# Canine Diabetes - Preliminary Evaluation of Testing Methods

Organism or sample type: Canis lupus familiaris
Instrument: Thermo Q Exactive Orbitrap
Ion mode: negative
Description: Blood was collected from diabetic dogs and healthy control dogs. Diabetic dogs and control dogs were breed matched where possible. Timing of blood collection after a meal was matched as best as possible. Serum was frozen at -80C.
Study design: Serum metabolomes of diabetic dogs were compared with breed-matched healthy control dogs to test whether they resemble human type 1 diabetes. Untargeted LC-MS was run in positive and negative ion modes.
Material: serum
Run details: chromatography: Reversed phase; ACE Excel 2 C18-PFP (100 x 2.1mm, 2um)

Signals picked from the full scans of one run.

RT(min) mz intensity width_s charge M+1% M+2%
2.02 114.9933 1.3e5 6 - - -
2.02 257.8190 1.1e5 15 - - -
2.02 88.8993 1.3e5 3 - - -
2.02 176.9628 9.8e4 9 - - -
2.02 240.9278 1.3e5 25 - - -
2.03 115.0036 1.0e5 6 - - -
2.03 255.8220 1.1e5 15 - - -
2.05 183.0638 1.3e5 2 - - -
2.05 120.0126 1.1e5 3 - - -
2.06 161.0091 3.7e5 6 1 7 -
2.06 354.0602 3.0e5 2 1 10 -
2.07 285.0728 2.3e5 2 - - -
2.07 414.0765 7.3e4 2 - - -
2.07 318.0938 7.3e4 2 - - -
2.07 330.0942 1.9e5 2 1 12 -
2.07 89.0749 1.4e5 1 - - -
2.07 222.9892 1.2e5 4 - - -
2.07 374.0837 1.1e5 2 - - -
2.07 559.1992 7.7e4 1 - - -
2.07 360.1411 5.1e5 2 1 17 -
2.07 392.0946 3.2e5 2 1 17 -
2.07 202.9642 2.7e5 8 - - -
2.07 201.0215 2.0e5 5 - - -
2.07 375.0677 1.6e5 2 1 21 -
2.07 370.0862 1.5e5 2 1 12 -
2.07 396.1076 1.0e5 2 - - -
2.07 162.9956 8.6e4 6 - - -
2.07 284.0888 8.3e4 2 - - -
2.08 291.0397 3.3e5 4 - - -
2.08 193.0096 2.3e5 7 - - -
2.08 307.9289 9.0e4 51 - - -
2.08 215.0173 5.6e5 6 1 8 11
2.08 276.9877 3.3e5 4 - - -
2.08 172.0309 1.9e5 6 - - -
2.08 100.9878 1.9e5 7 - - -
2.08 239.0146 1.5e5 6 - - -
2.08 300.9852 1.3e5 6 - - -
2.08 305.0687 8.5e4 3 - - -
2.08 149.0446 1.4e5 5 - - -
2.09 259.0070 1.2e5 3 - - -
2.09 222.9691 7.2e4 4 - - -
2.09 272.0886 3.9e5 2 1 7 -
2.09 160.9987 2.6e5 6 - - -
2.09 231.0448 2.4e5 5 - - -
2.09 330.1306 1.0e5 1 - - -
2.09 265.0926 3.5e5 3 - - -
2.09 255.0639 3.1e5 3 1 15 -
2.09 262.0599 1.9e5 2 - - -
2.09 226.0832 1.2e5 1 - - -
2.09 191.0205 1.1e5 5 - - -
2.10 179.0197 1.2e5 4 - - -
2.10 274.0019 1.0e5 8 - - -
2.10 149.0090 7.9e4 8 - - -
2.10 278.9810 3.3e5 3 1 6 -
2.10 382.0984 2.4e5 2 - - -
2.10 85.0289 2.0e5 3 - - -
2.10 119.0348 2.0e5 4 - - -
2.10 88.8989 1.5e5 3 - - -
2.10 205.0716 1.4e5 2 - - -
2.10 237.0253 7.9e4 3 - - -
2.10 92.0066 2.2e5 42 - - -
2.10 191.0561 1.0e5 5 - - -
2.11 206.0490 2.8e5 3 - - -
2.11 141.0028 1.7e5 8 - - -
2.11 257.0610 1.1e5 3 - - -
2.11 88.9011 1.1e5 4 - - -
2.11 197.0222 7.2e4 2 - - -
2.11 133.0143 5.5e5 7 - - -
2.11 164.8360 2.3e5 12 - - -
2.11 297.0088 2.1e5 6 - - -
2.11 304.0980 1.2e5 2 - - -
2.11 309.0826 9.0e4 4 - - -
2.11 82.9537 8.6e4 8 - - -
2.11 148.9546 3.8e5 7 - - -
2.11 219.0088 2.2e5 4 1 6 -
2.11 265.9886 1.5e5 6 - - -
2.11 389.1870 1.0e5 4 - - -
2.11 97.0041 1.0e5 8 - - -
2.11 190.0722 9.8e4 4 - - -
2.11 126.8811 8.8e4 5 - - -
2.11 266.9448 8.2e4 7 - - -
2.12 276.0173 3.1e5 8 - - -
2.12 191.0135 1.4e5 4 - - -
2.12 172.8679 1.2e5 6 - - -
2.12 257.9572 8.0e4 6 - - -
2.12 102.9324 1.5e5 2 - - -
2.12 103.0685 2.6e5 2 - - -
2.13 89.0098 2.3e5 7 - - -
2.13 221.9407 2.3e5 9 - - -
2.13 140.0104 2.0e5 5 - - -
2.13 144.0666 1.2e5 6 - - -
2.13 145.0506 8.7e4 8 - - -
2.13 183.9999 6.2e5 3 1 6 -
2.14 129.0195 1.9e5 9 - - -
2.14 241.0118 1.8e5 3 - - -
2.14 205.0352 4.7e5 3 - - -
2.14 132.8680 1.3e5 13 - - -
2.14 255.9600 1.2e5 6 - - -
2.14 146.0823 1.1e5 5 - - -
2.14 89.0752 1.7e5 4 - - -
